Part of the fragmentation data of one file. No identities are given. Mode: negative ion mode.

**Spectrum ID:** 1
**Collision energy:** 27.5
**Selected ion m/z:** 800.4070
m/z           intensidad
61.988        100

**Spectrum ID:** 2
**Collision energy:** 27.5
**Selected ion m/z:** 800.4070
m/z           intensidad
61.988        100

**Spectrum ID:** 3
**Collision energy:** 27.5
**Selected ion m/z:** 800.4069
m/z           intensidad
61.988        100

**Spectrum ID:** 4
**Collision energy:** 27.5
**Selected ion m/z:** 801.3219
m/z           intensidad
79.957        4
96.960        100

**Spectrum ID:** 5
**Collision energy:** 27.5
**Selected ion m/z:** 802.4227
m/z           intensidad
61.988        100

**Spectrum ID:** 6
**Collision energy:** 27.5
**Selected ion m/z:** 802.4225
m/z           intensidad
61.988        100

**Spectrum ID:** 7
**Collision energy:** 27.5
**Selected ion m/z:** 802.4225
m/z           intensidad
61.988        100

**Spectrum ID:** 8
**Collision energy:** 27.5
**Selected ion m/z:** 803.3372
m/z           intensidad
79.957        4
96.960        100

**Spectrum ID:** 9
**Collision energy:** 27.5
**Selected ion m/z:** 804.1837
m/z           intensidad
107.014       4
151.004       17
163.004       4
178.998       8
243.030       9
255.030       25
271.025       50
272.029       6
300.027       100
301.034       46
302.038       3
741.188       92
742.192       21

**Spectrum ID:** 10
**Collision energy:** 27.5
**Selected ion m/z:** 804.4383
m/z           intensidad
61.988        100

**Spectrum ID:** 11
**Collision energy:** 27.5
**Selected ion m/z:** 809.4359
m/z           intensidad
71.014        11
78.986        8
79.957        42
80.965        100
94.981        24
106.981       5
122.976       6
134.976       8
148.991       9
152.986       6
164.986       16
225.008       24
791.422       13
809.436       83

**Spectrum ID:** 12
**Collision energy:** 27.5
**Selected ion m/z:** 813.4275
m/z           intensidad
59.014        4
61.988        18
71.014        4
83.050        5
163.112       4
165.128       5
209.118       100
210.121       7
227.129       15
253.093       6
263.201       3
289.181       6
307.191       14

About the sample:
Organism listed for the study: Camellia sinensis
Mass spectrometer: Q Exactive
Title: Reference metabolome of Camellia sinensis, several tissues, redundant spectra removed
